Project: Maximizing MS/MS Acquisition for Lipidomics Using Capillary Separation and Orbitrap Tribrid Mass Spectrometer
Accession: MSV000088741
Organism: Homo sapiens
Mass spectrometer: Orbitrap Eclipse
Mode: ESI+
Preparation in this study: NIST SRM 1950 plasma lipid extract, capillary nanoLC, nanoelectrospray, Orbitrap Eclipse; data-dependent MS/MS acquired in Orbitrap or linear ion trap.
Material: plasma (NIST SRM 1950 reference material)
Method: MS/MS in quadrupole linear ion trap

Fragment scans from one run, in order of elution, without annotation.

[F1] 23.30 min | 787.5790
Strong, >50%: 186.0860, 184.0141
Medium, 10-50%: 187.0510, 185.0710
Weak, <10%: 787.5770, 188.0621

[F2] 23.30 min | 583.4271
Strong, >50%: 527.4130
Medium, 10-50%: 471.2971

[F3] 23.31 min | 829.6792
Strong, >50%: 184.0390
Medium, 10-50%: 646.5430, 146.8750, 86.1021
Weak, <10%: 770.4730, 645.5450, 624.4950

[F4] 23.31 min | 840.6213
Strong, >50%: 184.1261
Medium, 10-50%: 502.3230
Weak, <10%: 782.6630, 657.4360, 573.3480, 146.9530, 86.0711

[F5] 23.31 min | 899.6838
Strong, >50%: 183.9810
Medium, 10-50%: 573.3281, 502.3020, 301.1261, 219.0640, 184.9471, 103.9691
Weak, <10%: 782.5650, 719.6981, 518.4510, 517.5001, 300.7610, 285.2701, 137.0000

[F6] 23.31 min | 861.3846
Strong, >50%: 602.5390
Medium, 10-50%: 621.4750, 601.5840, 264.2161, 184.0730, 95.1040
Weak, <10%: 602.1290, 520.3160, 337.2471, 147.0590, 109.0521, 102.0800, 86.1010, 80.9650

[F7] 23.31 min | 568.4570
Strong, >50%: 368.3850
Medium, 10-50%: 311.3181, 123.1510
Weak, <10%: 515.4911, 512.2360, 184.1111, 109.0680, 104.0780

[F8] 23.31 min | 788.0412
Strong, >50%: 489.8960, 310.3841, 267.2150
Medium, 10-50%: 534.2250, 533.8870, 490.2961, 292.3490, 185.9921, 184.0240, 109.1470, 95.0970, 85.0370, 81.0481, 70.9840

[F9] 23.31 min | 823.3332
Strong, >50%: 489.9940, 184.0520
Medium, 10-50%: 764.5621, 764.2531, 640.7291, 534.3050, 533.8801, 527.3330, 502.3560, 340.3840, 224.2760, 164.9420, 163.0361, 86.1200

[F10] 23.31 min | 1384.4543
Strong, >50%: 692.0510, 675.9280, 616.8981, 591.8331, 533.0670, 532.6490, 490.7700, 462.6720
Medium, 10-50%: 725.7990, 698.9870, 678.0760, 590.8790, 589.8770, 504.9900

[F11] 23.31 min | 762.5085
Strong, >50%: 184.0011
Medium, 10-50%: 622.5220, 185.0161
Weak, <10%: 185.9840, 95.0870

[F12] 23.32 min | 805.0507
Strong, >50%: 622.5220
Medium, 10-50%: 746.4711, 621.5350, 600.4210, 146.9760, 86.0160
Weak, <10%: 745.4230, 623.0850, 622.1660, 599.4940, 466.2060, 465.2910, 184.0690, 95.0830

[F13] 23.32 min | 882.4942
Strong, >50%: 184.0430
Medium, 10-50%: 283.9440, 267.8890
Weak, <10%: 599.5740, 502.3360, 363.1071, 345.2020, 331.2440, 104.0320

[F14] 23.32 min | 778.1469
Strong, >50%: 595.5460
Medium, 10-50%: 719.5040, 573.5200, 286.2740, 184.0161, 146.9270, 86.0560
Weak, <10%: 595.1490, 71.0410

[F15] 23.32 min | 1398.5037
Strong, >50%: 677.0510, 675.8710, 617.9420, 616.8860, 589.8231
Medium, 10-50%: 649.9761, 648.8101, 588.9310, 575.9001, 574.9430, 548.8800, 547.7941, 504.8170, 462.6861

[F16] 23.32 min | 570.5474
Strong, >50%: 514.4200, 272.2751, 95.0530, 81.0731
Medium, 10-50%: 458.3540, 225.1911, 121.1201, 111.0950, 109.1060, 97.1070, 85.0861, 83.0820, 71.0761, 69.0120

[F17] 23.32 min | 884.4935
Strong, >50%: 502.3340
Medium, 10-50%: 503.3311, 341.3790, 338.0361, 286.9490, 243.0050, 242.0441, 184.1450, 104.0900, 86.1190
Weak, <10%: 839.5740, 521.2530, 286.0891, 185.0140

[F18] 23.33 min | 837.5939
Strong, >50%: 184.0710
Medium, 10-50%: 186.0930, 185.1010
Weak, <10%: 777.4651, 581.5281, 577.5050, 433.1631, 184.7740, 124.9380

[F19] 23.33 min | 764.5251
Strong, >50%: 184.1160
Medium, 10-50%: 623.5521, 575.5380
Weak, <10%: 502.3240, 337.2560, 185.1820, 86.0360

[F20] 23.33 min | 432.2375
Strong, >50%: 119.1531
Medium, 10-50%: 167.0141, 135.0950
Weak, <10%: 376.1740, 281.0960, 168.1780, 165.0510, 69.0830, 57.0770

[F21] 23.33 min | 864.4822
Strong, >50%: 503.3150, 502.3511, 184.0150, 86.0000
Medium, 10-50%: 805.9001, 788.2810, 515.3260, 345.9750, 345.3850, 345.0610, 331.1741, 330.0231, 289.0380, 267.9990

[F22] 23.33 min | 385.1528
Strong, >50%: 227.0150
Medium, 10-50%: 330.9931, 301.0400, 297.0901, 240.9840, 240.2000, 239.0700, 229.1020, 224.9630, 223.1721, 221.0611, 167.0501, 149.0201, 73.0130

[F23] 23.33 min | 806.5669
Strong, >50%: 183.9750
Weak, <10%: 623.5240

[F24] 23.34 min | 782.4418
Strong, >50%: 520.4180, 502.3680, 87.9220, 87.0230
Medium, 10-50%: 599.5621, 127.9510, 127.1050, 106.9460, 105.8640, 104.8490
Weak, <10%: 443.2440, 337.2790, 185.9780, 126.1330

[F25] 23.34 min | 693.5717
Strong, >50%: 186.0750, 184.0461
Medium, 10-50%: 187.0190, 185.0681
Weak, <10%: 693.5760, 86.0671

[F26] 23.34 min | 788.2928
Strong, >50%: 184.0540
Medium, 10-50%: 534.1000, 490.0430, 310.2980, 267.2550
Weak, <10%: 560.1590, 292.2560, 186.0130, 109.1110, 95.0950, 86.0490, 85.0670, 81.0600, 71.0641

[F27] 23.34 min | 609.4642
Strong, >50%: 215.0721
Medium, 10-50%: 271.1360, 159.0381

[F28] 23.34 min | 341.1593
Strong, >50%: 99.0561, 91.0230, 73.0431
Medium, 10-50%: 325.0570, 57.0010, 54.9100
Weak, <10%: 269.1170, 95.0410, 85.1040, 81.0411, 75.0190

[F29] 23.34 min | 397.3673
Strong, >50%: 397.3630, 113.0431, 95.1050, 85.0750, 66.9100
Medium, 10-50%: 131.0500, 119.0851, 83.0941, 71.0821, 56.9621
Weak, <10%: 271.1301, 135.0111, 101.0640, 98.9291

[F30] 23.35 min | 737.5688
Strong, >50%: 368.3881, 184.1240
Medium, 10-50%: 311.3710
Weak, <10%: 394.3120, 184.9590, 123.0560

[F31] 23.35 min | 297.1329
Strong, >50%: 227.0491, 57.0430, 54.9600
Medium, 10-50%: 282.9490, 241.0800, 226.0000, 225.0400, 133.1581, 97.0971, 91.0001, 83.0550, 81.0260, 73.0340, 69.0170

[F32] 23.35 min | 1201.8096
Strong, >50%: 502.3571
Medium, 10-50%: 839.8710, 683.4260, 599.5270, 521.0900, 184.1270, 86.0440
Weak, <10%: 839.4821, 599.9310, 561.3480, 502.6880, 443.1710, 338.0970, 104.0000

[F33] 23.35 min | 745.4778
Strong, >50%: 621.5350, 184.0970
Medium, 10-50%: 599.5081, 185.0771, 146.9861

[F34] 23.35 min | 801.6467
Strong, >50%: 619.5220
Medium, 10-50%: 743.5021, 184.1540, 147.0190, 86.1211
Weak, <10%: 597.5510

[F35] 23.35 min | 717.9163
Strong, >50%: 258.2841
Medium, 10-50%: 580.8840, 512.9570, 470.8510, 184.0750
Weak, <10%: 608.0860, 544.8630, 523.7761, 516.9581, 443.8080, 428.7661, 386.8030, 358.8020, 185.1350

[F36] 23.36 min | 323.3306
Strong, >50%: 95.1190, 81.0470, 71.0301, 56.9110
Medium, 10-50%: 305.1400, 155.0820, 137.1670, 123.1220, 111.1510, 109.0820, 83.0301, 68.9680, 66.8801, 54.9720

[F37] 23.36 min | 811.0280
Strong, >50%: 184.0611
Medium, 10-50%: 502.3990, 185.0480, 86.0500
Weak, <10%: 599.8130, 306.1480, 186.1551

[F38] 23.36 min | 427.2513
Strong, >50%: 203.0540
Medium, 10-50%: 185.1420, 139.1281, 121.1111, 71.0601
Weak, <10%: 228.9451, 57.0461

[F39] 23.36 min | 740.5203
Strong, >50%: 183.9991
Medium, 10-50%: 681.5040, 557.4531, 146.8891
Weak, <10%: 535.5690, 185.0840

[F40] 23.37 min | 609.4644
Strong, >50%: 355.0450, 215.0831
Medium, 10-50%: 298.9840, 284.9320, 271.1950, 238.9870, 216.0450, 158.8520
Weak, <10%: 415.0040, 372.8210, 221.0860, 160.0400, 90.9860, 73.0370

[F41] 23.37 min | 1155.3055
Strong, >50%: 184.1330
Medium, 10-50%: 981.6430, 745.6000, 522.4480, 522.0551, 502.2860, 289.1060
Weak, <10%: 622.9780, 554.7330, 233.0310, 197.9310, 125.0430, 105.1420, 85.9081

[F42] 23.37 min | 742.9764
Strong, >50%: 700.2120, 620.7600, 538.8441, 511.8711, 496.7850, 489.9861, 454.7820, 184.0630
Medium, 10-50%: 534.0320, 469.8640, 469.4580, 97.0680, 83.0890, 69.0191

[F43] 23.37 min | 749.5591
Strong, >50%: 690.5640, 566.5800, 184.0901
Medium, 10-50%: 185.0270, 86.1121
Weak, <10%: 339.2190, 185.9680, 146.9350

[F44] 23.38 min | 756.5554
Strong, >50%: 183.8540
Medium, 10-50%: 183.1800, 86.9640
Weak, <10%: 496.3921

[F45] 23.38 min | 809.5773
Strong, >50%: 184.0930
Medium, 10-50%: 186.0491, 185.0730
Weak, <10%: 86.1101

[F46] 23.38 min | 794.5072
Strong, >50%: 184.0211
Medium, 10-50%: 735.5311, 162.9030
Weak, <10%: 86.0740

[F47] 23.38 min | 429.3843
Strong, >50%: 165.1501
Medium, 10-50%: 205.1120, 191.1151, 163.1360
Weak, <10%: 401.3621, 233.1281, 219.1920, 203.1650, 201.0970, 177.0891, 175.0791, 149.1120, 71.0601, 57.0371

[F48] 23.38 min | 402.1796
Strong, >50%: 296.0880, 226.0840, 225.0051, 99.0770
Medium, 10-50%: 347.2080, 299.9741, 240.0961, 239.1570, 221.9490, 221.0771, 167.0250, 148.9971, 100.0800, 90.9991

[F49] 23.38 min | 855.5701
Strong, >50%: 672.5701
Medium, 10-50%: 796.5071, 282.9791, 183.9841, 146.9020, 86.1010
Weak, <10%: 671.7570, 671.4070, 650.7610, 573.6000, 285.0630, 283.9471, 184.9951

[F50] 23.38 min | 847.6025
Strong, >50%: 569.5720
Medium, 10-50%: 595.4780, 184.0811
Weak, <10%: 778.6080, 663.5240, 225.1070, 185.0940

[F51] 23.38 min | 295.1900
Strong, >50%: 225.0401
Medium, 10-50%: 226.9930, 91.1131, 72.9990, 56.9851
Weak, <10%: 221.0740

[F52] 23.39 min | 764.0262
Strong, >50%: 624.4460, 203.2021, 184.0661
Medium, 10-50%: 706.5301, 629.2020, 624.7971, 523.0280, 521.0901, 463.3980, 337.3510, 218.1520, 182.1620, 120.1101, 96.9800

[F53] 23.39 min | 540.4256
Strong, >50%: 340.3820
Medium, 10-50%: 123.1440
Weak, <10%: 283.2900

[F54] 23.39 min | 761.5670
Strong, >50%: 184.0461
Medium, 10-50%: 186.0960, 185.0710
Weak, <10%: 187.0350, 86.0801

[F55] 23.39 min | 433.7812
Strong, >50%: 202.0950, 123.1160, 98.9030
Medium, 10-50%: 380.4281, 356.1100, 297.8490, 285.0630, 284.1281, 245.2771, 216.0091, 193.1020, 184.0880, 143.1700, 84.0540

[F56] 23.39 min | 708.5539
Strong, >50%: 184.0020
Medium, 10-50%: 185.0010
Weak, <10%: 596.6191, 562.5140, 540.0720, 189.0800, 161.0821

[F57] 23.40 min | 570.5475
Strong, >50%: 513.4050, 95.0530
Medium, 10-50%: 487.2730, 457.3370, 405.1620, 323.0830, 271.2921, 225.2610, 109.1391, 97.1021, 85.0960, 83.1180, 81.0841, 71.0191

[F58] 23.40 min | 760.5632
Strong, >50%: 184.1111
Medium, 10-50%: 186.0180, 185.0990
Weak, <10%: 187.0201

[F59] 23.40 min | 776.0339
Strong, >50%: 606.0930, 542.8491, 510.9760, 468.8851, 184.0561
Medium, 10-50%: 716.0400, 591.8860, 578.8931, 514.9320, 514.6060, 483.9030, 426.7740, 384.8970, 356.8280

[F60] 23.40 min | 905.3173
Strong, >50%: 267.2361
Medium, 10-50%: 310.3180, 287.0361
Weak, <10%: 722.5390, 628.6421, 306.2310, 304.9411, 267.7770, 183.8890, 104.1420

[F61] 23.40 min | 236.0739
Strong, >50%: 219.0891
Medium, 10-50%: 180.0670, 140.9680, 104.0890, 95.1010, 77.0041, 58.0190, 57.0140
Weak, <10%: 178.8900, 135.1250, 133.1571, 105.1180, 102.0720, 55.9931

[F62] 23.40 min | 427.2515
Strong, >50%: 204.0750, 203.1120
Medium, 10-50%: 298.0070, 282.0190, 266.1121, 229.9621, 228.9410, 186.1131, 185.0500, 140.0950, 139.1360, 121.1261, 71.0640, 56.9891

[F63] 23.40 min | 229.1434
Strong, >50%: 100.0741
Medium, 10-50%: 115.0010, 114.1440, 108.0281, 69.0900, 54.9110
Weak, <10%: 150.9920, 109.1101, 105.0171, 101.0430, 94.9451, 88.0420, 83.0350, 56.9460

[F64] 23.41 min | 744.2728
Strong, >50%: 184.0370
Medium, 10-50%: 621.5840, 184.9850
Weak, <10%: 146.9920

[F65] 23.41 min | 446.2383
Strong, >50%: 359.9540, 99.0520
Medium, 10-50%: 428.2060, 358.9730, 342.1260, 205.1030, 204.0300, 203.1190, 167.0840, 149.9130, 149.0271, 139.0201, 91.0661, 72.9660

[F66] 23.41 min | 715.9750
Strong, >50%: 183.9841
Medium, 10-50%: 578.9190, 514.7651, 510.8661, 468.8840, 426.8040, 384.6510
Weak, <10%: 606.0020, 591.9100, 483.8351, 441.7310, 425.8700, 385.0171, 356.8400

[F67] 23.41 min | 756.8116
Strong, >50%: 183.8990
Weak, <10%: 496.4141

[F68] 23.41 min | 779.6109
Strong, >50%: 596.5040, 184.1120
Medium, 10-50%: 720.5460, 595.5220, 574.5300, 146.9570, 86.0891
Weak, <10%: 573.5380

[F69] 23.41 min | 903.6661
Strong, >50%: 74.0741
Medium, 10-50%: 626.5360, 570.7030
Weak, <10%: 625.5781, 600.5850, 416.2401, 340.2830, 183.9380

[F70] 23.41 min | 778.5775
Strong, >50%: 595.5470
Medium, 10-50%: 719.5510, 573.5860, 184.0820, 146.9751, 86.0820

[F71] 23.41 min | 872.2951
Strong, >50%: 590.1011
Medium, 10-50%: 634.0650, 294.2031, 268.3380, 184.1331, 111.1101, 97.1180
Weak, <10%: 828.3271, 590.6920, 589.6511, 226.1781, 98.1280, 83.0930, 74.0510

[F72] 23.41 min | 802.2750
Strong, >50%: 619.4580
Medium, 10-50%: 743.4600, 184.0430, 146.9720, 126.1170, 86.0400
Weak, <10%: 597.5220, 130.0511, 124.0760, 81.0240

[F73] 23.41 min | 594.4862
Strong, >50%: 104.1190
Medium, 10-50%: 184.0600
Weak, <10%: 538.2800

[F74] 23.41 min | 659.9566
Strong, >50%: 617.8600, 535.9000, 508.8351
Medium, 10-50%: 523.0901, 493.8700, 490.1840, 480.9940, 467.0701, 466.6610, 451.8040, 424.7271, 410.0420, 409.6610, 396.7071

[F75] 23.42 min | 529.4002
Strong, >50%: 184.0531, 104.0940
Medium, 10-50%: 511.4410
Weak, <10%: 86.0441

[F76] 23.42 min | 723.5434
Strong, >50%: 664.5270, 540.5471, 184.1021
Weak, <10%: 206.1000, 186.1251, 185.0320, 147.0040

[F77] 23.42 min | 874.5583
Strong, >50%: 874.5710, 464.2801, 286.9240
Medium, 10-50%: 576.3400, 183.9881, 86.0900
Weak, <10%: 482.3641, 470.3491, 405.1241, 305.0100, 299.2921, 262.2231

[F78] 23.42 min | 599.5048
Strong, >50%: 95.0480, 81.0640, 66.9690
Medium, 10-50%: 313.2720, 263.2410, 135.1300, 123.1520, 121.0511, 119.0870, 109.1270, 93.1090, 83.1040, 79.0521, 69.0551

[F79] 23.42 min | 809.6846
Strong, >50%: 184.0190
Medium, 10-50%: 186.0650, 185.0860
Weak, <10%: 86.0851

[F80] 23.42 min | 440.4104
Strong, >50%: 340.3381
Medium, 10-50%: 384.2300, 300.2010, 111.1001, 109.0840, 95.1240, 71.0590, 56.9641
Weak, <10%: 405.3900, 404.7180, 283.1060, 133.0430, 97.1081, 83.0100

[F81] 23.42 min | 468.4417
Strong, >50%: 368.4090, 184.1660
Medium, 10-50%: 451.4620, 398.9641, 384.7071, 356.7480, 328.3121, 311.2631, 133.1251, 104.0860, 89.0490, 83.0490, 69.0400, 56.9640

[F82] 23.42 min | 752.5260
Strong, >50%: 184.0591
Medium, 10-50%: 569.5480
Weak, <10%: 693.4920, 611.5430, 146.9180, 86.0960

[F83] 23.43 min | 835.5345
Strong, >50%: 184.0851
Medium, 10-50%: 186.0950, 185.0820

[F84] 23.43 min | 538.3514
Strong, >50%: 300.9601, 299.0470
Medium, 10-50%: 521.7701, 505.0820, 416.9960, 360.9740, 300.1250, 283.0461, 222.9580, 184.0141, 151.0290, 149.0701, 109.1090, 104.1190

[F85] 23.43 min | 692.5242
Strong, >50%: 184.0320
Medium, 10-50%: 186.0401, 185.0350

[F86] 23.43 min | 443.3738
Strong, >50%: 239.0011, 221.1360
Medium, 10-50%: 387.2850, 355.0530, 298.9221, 202.9791, 166.9630, 149.0301, 91.0881
Weak, <10%: 425.3090, 285.1390, 201.0670, 109.0370, 97.1270

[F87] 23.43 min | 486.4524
Strong, >50%: 59.9380
Medium, 10-50%: 468.2990, 430.4130, 420.1920, 345.4110, 344.2310, 335.2551, 269.1030, 184.1231, 164.9541, 110.9710, 85.1150, 74.0801, 56.9010

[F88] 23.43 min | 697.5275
Strong, >50%: 638.5850, 514.5081, 133.1090
Medium, 10-50%: 263.2090, 262.2780, 183.8850, 146.9290, 111.0200, 68.9841
Weak, <10%: 637.3360, 623.4240, 545.3521, 362.1721, 240.0600

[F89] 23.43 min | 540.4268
Strong, >50%: 485.4120, 429.2650, 341.3700, 299.2190, 154.9600
Medium, 10-50%: 340.2450, 81.0630
Weak, <10%: 523.4001, 387.1371, 316.9921, 284.1600, 95.0941, 71.0260, 68.9541

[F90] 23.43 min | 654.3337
Strong, >50%: 637.3290, 581.2051
Medium, 10-50%: 554.0530, 527.5220, 525.2061
Weak, <10%: 636.2980, 601.5270, 581.6940, 545.6551, 525.6220, 469.7251, 387.2891, 355.1390, 119.1240

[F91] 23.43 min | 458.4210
Strong, >50%: 308.3021, 127.1070
Medium, 10-50%: 402.2401, 203.1270, 199.0261, 181.1060, 153.1151, 109.0761
Weak, <10%: 401.3681, 185.0590, 143.0710, 121.1571, 88.0841, 56.9410
